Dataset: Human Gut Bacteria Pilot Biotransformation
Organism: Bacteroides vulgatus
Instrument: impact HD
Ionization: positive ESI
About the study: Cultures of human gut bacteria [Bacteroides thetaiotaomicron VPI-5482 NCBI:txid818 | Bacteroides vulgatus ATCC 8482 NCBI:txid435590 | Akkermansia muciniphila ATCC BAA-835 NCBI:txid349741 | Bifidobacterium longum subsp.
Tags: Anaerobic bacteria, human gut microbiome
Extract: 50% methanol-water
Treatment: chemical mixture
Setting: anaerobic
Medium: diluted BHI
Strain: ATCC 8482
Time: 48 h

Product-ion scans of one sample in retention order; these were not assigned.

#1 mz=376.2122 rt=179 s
# <10%
217.1091	183.1181	230.1359	149.0227	245.1058	121.0393	86.0473	292.9627	104.9886	252.9472	98.9294
# 10-30%
70.0109
# >30%
229.1304	120.0390

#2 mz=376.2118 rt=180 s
# <10%
217.1080	121.0438	183.1193	149.0215	292.9701	103.0097	245.1032	274.9545	71.0150
# 10-30%
230.1336
# >30%
229.1307	120.0389	70.0111

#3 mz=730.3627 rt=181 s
# <10%
147.0758	341.1215	245.1025	337.0925	129.0633	391.2261	209.1019
# 10-30%
340.1174	217.1091	245.1461	488.2820	226.1326
# >30%
244.1426	730.3636

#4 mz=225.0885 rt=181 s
# <10%
211.0657	208.0632	167.0267	101.9046	155.0252	168.0369	157.0410	140.9769	141.0170	104.9880	183.0599	180.9981
# >30%
225.0886	210.0634

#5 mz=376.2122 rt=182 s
# <10%
183.1194	121.0415	217.1082	149.0237	245.1053	103.0102	292.9689	132.0621
# 10-30%
70.0112	230.1339
# >30%
229.1305	120.0393

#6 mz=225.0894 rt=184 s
# <10%
101.9036	211.0690	130.0277	104.9904	138.9785	157.0438	154.0257	140.9746	182.0408	186.9651	183.0579	80.9844
# >30%
225.0888	210.0639

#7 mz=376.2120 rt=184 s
# <10%
217.1099	121.0414	149.0235	292.9705	183.1190	86.0480	103.0085	245.1094	104.9889	98.9297
# 10-30%
230.1342
# >30%
229.1303	120.0387	70.0112

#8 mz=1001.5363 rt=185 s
# 10-30%
310.1964	788.4061	710.4112	702.3893	422.1663
# >30%
581.3647	1001.5394	730.3797	421.1634	787.4005	582.3681	292.1111	731.3906	617.2979

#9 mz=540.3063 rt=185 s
# 10-30%
308.1815	183.1191	201.0963	454.2328	428.2537	211.1181	70.0104	86.0460
# >30%
427.2465	173.0963	453.2383	340.1485	226.0922	215.1136

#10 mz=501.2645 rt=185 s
# 10-30%
127.0444	169.1003	155.0462	292.1116	197.0994	70.0108	181.0652	86.0469	272.1388	216.1138	280.1495	421.1557
# >30%
215.1131	136.0382

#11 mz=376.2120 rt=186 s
# <10%
274.9526	121.0434	116.0285	217.1087	132.0632	170.0273	103.0106
# 10-30%
149.0246	292.9684	230.1351	183.1199
# >30%
229.1308	120.0391	70.0114

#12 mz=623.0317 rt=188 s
# <10%
351.9483	289.9241	457.9771
# 10-30%
475.9876	455.9799	393.9597	413.9684	415.9618	541.0056	331.9386
# >30%
623.0327	540.0021	477.9839	558.0150

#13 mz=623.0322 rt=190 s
# <10%
541.0083	331.9399	351.9469	457.9773	289.9267
# 10-30%
558.0145	477.9834	475.9860	393.9599	455.9805	415.9627	413.9694
# >30%
623.0322	540.0031

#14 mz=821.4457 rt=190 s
# 10-30%
385.2343	438.1973	581.3617	607.3058	155.0470	367.2209	551.2842
# >30%
437.1958	215.1120	272.1432	550.2849	409.1992	338.1222	169.0997

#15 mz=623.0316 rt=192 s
# <10%
541.0066	331.9385	351.9460	289.9241	353.9426
# 10-30%
455.9817	475.9888	393.9591	415.9644	413.9687
# >30%
623.0323	540.0031	477.9843	558.0146

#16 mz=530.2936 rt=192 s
# <10%
230.1344	302.1320	120.0418	156.0502	284.1192	217.1072	274.1352	371.1989	128.0466	376.2162
# 10-30%
127.0466	70.0107
# >30%
229.1301	155.0463

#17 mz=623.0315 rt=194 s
# <10%
541.0076	331.9391	351.9468	289.9252	457.9762
# 10-30%
475.9876	455.9811	393.9593	415.9644	413.9658
# >30%
623.0320	540.0036	477.9826	558.0134

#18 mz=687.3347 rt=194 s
# <10%
288.1006	647.3027	70.0106	441.2438	343.1839	183.1182	309.1279	605.2571
# 10-30%
212.0767	217.0567	440.2441	534.2175	230.1340
# >30%
229.1302

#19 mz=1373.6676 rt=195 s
# 10-30%
821.3404	916.4115	441.2438	534.2188	936.4237	1086.5516	553.3347	647.2995	1145.5195
# >30%
934.4227	440.2429	1373.6738	935.4235	229.1310

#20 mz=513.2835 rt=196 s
# <10%
343.1729	72.0278
# 10-30%
342.1670	455.2590	70.0114	246.0941	199.1170	472.2886	456.2612	120.0394	217.1058	427.2614
# >30%
245.0915	171.1170

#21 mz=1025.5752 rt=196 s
# <10%
342.1672	373.1601	245.0933	783.4733
# 10-30%
782.4695	829.4421	455.2564	584.3278	653.4047
# >30%
827.4357	828.4361	781.4678	1025.5748	583.3242

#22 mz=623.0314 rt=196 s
# <10%
415.9632	413.9666	541.0045	331.9398	351.9473	457.9759	559.0152
# 10-30%
477.9838	558.0142	475.9877	455.9806	393.9601
# >30%
623.0324	540.0027

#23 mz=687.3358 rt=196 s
# <10%
428.2068	647.3078	441.2473	343.1831	472.2040	120.0403	70.0119
# 10-30%
212.0776	440.2431	217.0575	534.2167	288.1009	230.1333
# >30%
229.1306

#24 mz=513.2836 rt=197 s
# <10%
473.2900
# 10-30%
427.2605	456.2607	342.1660	472.2900	70.0109	217.1082	120.0381	246.0945	358.1992	227.0761
# >30%
245.0918	171.1168	455.2610

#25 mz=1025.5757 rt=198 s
# <10%
373.1616	245.0903	456.2608	653.4023
# 10-30%
583.3225	782.4709	584.3267	829.4375	455.2561	342.1694
# >30%
827.4338	828.4348	781.4603	1025.5768

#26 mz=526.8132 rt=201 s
# <10%
116.0289	523.3272	393.2146	169.1001	234.1055	325.1951	154.9502
# 10-30%
70.0122	441.7562	230.1367	86.0467	313.6786	342.1921
# >30%
229.1304

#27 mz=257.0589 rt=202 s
# <10%
95.0023	155.9435	137.9318	215.9559	119.9190	163.0049
# 10-30%
134.9578	176.9604	150.9317	132.9196	123.0031
# >30%
98.9292	116.9437	101.9053

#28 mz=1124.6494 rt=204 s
# <10%
344.1683
# 10-30%
782.4681	928.5079	584.3284	455.2582	827.4263	472.2372	342.1709	653.4044
# >30%
926.5054	927.5078	1124.6450	781.4647	583.3225

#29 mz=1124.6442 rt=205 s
# <10%
454.2222
# 10-30%
782.4687	455.2594	472.2362	584.3306	827.4293	928.5056	342.1649	344.1720
# >30%
926.5051	1124.6444	927.5078	781.4658	583.3226

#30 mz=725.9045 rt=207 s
# <10%
625.3685	355.1482	607.3514
# 10-30%
296.1788	337.0897	342.1646	508.2724	525.2968	584.3211	230.0904
# >30%
245.0909	246.0936	583.3245	624.3749

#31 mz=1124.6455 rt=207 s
# <10%
828.4309	682.3983	393.2406	584.3166
# 10-30%
782.4652	928.5031	342.1671	653.4075	455.2565
# >30%
926.5069	927.5109	781.4677	583.3253	1124.6428

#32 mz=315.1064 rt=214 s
# <10%
116.9430	197.9449	292.9661	129.0615	119.9191	152.9727	274.9543
# 10-30%
176.9586	150.0270	98.9282	134.9569	194.9718
# >30%
149.0239	104.9886

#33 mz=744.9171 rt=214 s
# <10%
522.2893	86.0495	245.0957
# 10-30%
438.1980	170.1027	197.0981	550.2849	230.1336	410.2035
# >30%
229.1296	409.2013	437.1942	169.1013	338.1205

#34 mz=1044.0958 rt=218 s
# <10%
355.1503	584.3245	682.3971	356.1338	555.3311	1032.6199	1033.6224	829.4307
# 10-30%
583.3217	828.4371	246.0962	373.1669
# >30%
245.0916	827.4324

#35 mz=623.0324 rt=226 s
# <10%
413.9663	541.0076	331.9381	351.9434	457.9752
# 10-30%
558.0147	475.9884	393.9608	455.9802	415.9653
# >30%
623.0331	540.0029	477.9832

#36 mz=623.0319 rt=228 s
# <10%
541.0063	331.9386	351.9457	353.9432	457.9765
# 10-30%
558.0161	393.9605	475.9877	455.9799	415.9644	413.9678
# >30%
623.0322	540.0037	477.9838

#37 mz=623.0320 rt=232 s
# <10%
541.0085	331.9402	289.9282	457.9784	351.9456
# 10-30%
477.9832	558.0140	475.9863	455.9806	393.9604	415.9651	413.9669
# >30%
623.0323	540.0026

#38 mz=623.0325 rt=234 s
# <10%
541.0092	331.9385	290.9085	457.9771	351.9461
# 10-30%
477.9842	558.0132	393.9608	475.9890	455.9805	413.9677	415.9633
# >30%
623.0323	540.0027

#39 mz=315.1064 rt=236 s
# <10%
274.9559	197.9481	212.9869	150.0271	215.0010	129.0622	275.1037	256.2415
# 10-30%
98.9289	176.9590	194.9707	116.9451
# >30%
149.0241	104.9886

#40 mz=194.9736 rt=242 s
# <10%
168.9475	98.9296	72.0286	70.9030
# 10-30%
142.9170	148.9358	155.9389	110.0266	173.9548	111.9401	130.9229
# >30%
138.0283	132.9215	150.9322

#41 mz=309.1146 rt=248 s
# <10%
154.9073	172.9633	188.8979	107.0431	231.0340	186.9009	58.9023
# 10-30%
170.9209	152.9095	188.9353
# >30%
309.1155

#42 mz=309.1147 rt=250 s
# <10%
95.0380	134.9384	172.9235	74.8781	130.9614
# 10-30%
152.9117	170.9234	154.9080	188.9367
# >30%
309.1140

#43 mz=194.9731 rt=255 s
# <10%
173.9522	155.9395	116.9416	123.0024	139.0290	148.9316	98.9293	111.9399	70.9043
# 10-30%
110.0269	142.9158
# >30%
138.0280	132.9192	150.9341

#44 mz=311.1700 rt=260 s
# <10%
149.0228	152.9093	170.9220	125.0199	108.9843	135.0087	181.0905	163.0785
# 10-30%
153.0207	210.0924	191.0766	237.0906	111.0022
# >30%
209.0912

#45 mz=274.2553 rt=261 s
# <10%
106.0418	88.0252	134.9583	230.2256	194.9690	107.9223	102.0446	176.9607	72.8819	70.0101	212.9824
# 10-30%
256.2425	116.9433
# >30%
274.2553

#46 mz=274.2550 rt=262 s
# <10%
106.0415	212.2099	102.0455	116.9446	152.9705	70.0117	104.9504	150.9335	194.9712
# 10-30%
256.2419	88.0259	98.9292
# >30%
274.2536

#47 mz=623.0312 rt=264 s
# <10%
415.9650	541.0056	331.9373	351.9482	353.9421	457.9789
# 10-30%
477.9844	558.0137	455.9810	393.9594	475.9883	413.9656
# >30%
623.0327	540.0031

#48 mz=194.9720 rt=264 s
# <10%
155.9364	173.9547	111.9399	168.9452	142.9160	98.9277	119.9203
# 10-30%
150.9327	110.0300	70.9037
# >30%
138.0277	132.9208

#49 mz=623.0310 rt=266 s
# <10%
331.9407	541.0028	457.9742	351.9466	478.9848
# 10-30%
475.9897	393.9593	455.9793	415.9627	413.9669
# >30%
623.0320	540.0030	558.0150	477.9820

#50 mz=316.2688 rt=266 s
# <10%
176.9611	198.9631	194.9717	134.9606	133.0657	179.9325	215.9603	292.9708	119.9190
# 10-30%
197.9454	95.0381	98.9309
# >30%
149.0233	104.9885

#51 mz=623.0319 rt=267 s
# <10%
541.0030	415.9620	331.9397	413.9665	351.9485	559.0171	457.9787
# 10-30%
477.9841	558.0140	455.9797	475.9870	393.9598
# >30%
623.0327	540.0022

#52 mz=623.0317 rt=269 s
# <10%
415.9672	413.9696	541.0030	331.9385	351.9483	289.9236	457.9803
# 10-30%
477.9842	558.0154	475.9867	455.9826	393.9603
# >30%
623.0318	540.0027

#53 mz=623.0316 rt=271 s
# <10%
413.9701	331.9402	559.0180	353.9450	351.9455
# 10-30%
477.9823	558.0150	475.9881	393.9604	455.9809	415.9624	541.0057
# >30%
623.0327	540.0032

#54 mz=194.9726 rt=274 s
# <10%
110.0284	142.9173	139.0308	90.8998	173.9574	148.9360	155.9374	123.0011
# 10-30%
95.0024	132.9211	149.0217	120.9876
# >30%
138.0277	150.9334

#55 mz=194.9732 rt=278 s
# <10%
142.9175	120.9897	110.0281	173.9549	139.0283	116.9435	123.0015	95.0031	131.9207	167.0381	152.9143
# 10-30%
132.9186	150.9327
# >30%
138.0287

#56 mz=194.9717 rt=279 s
# <10%
100.8979	173.9534	139.0272	122.9993	167.0444	111.9432	131.9237	108.9957
# 10-30%
150.9340	110.0286	132.9193	95.0026
# >30%
138.0280

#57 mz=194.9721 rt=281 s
# <10%
149.0228	139.0277	108.9983	70.9037	123.0020	134.9574
# 10-30%
110.0265	173.9559	155.9407	142.9143
# >30%
138.0272	150.9321	132.9197

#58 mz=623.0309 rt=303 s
# <10%
331.9390	351.9484	353.9429	478.9831
# 10-30%
558.0149	475.9872	393.9598	455.9792	413.9665	415.9630	541.0068
# >30%
623.0314	540.0040	477.9829

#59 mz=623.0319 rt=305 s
# <10%
541.0079	331.9399	353.9417	457.9779	351.9489
# 10-30%
475.9880	455.9800	393.9612	415.9655	413.9661
# >30%
540.0028	623.0310	558.0149	477.9841

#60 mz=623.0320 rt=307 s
# <10%
415.9625	541.0050	331.9384	351.9463	289.9247	457.9761
# 10-30%
475.9872	393.9624	413.9662	455.9817
# >30%
623.0327	540.0029	477.9833	558.0150
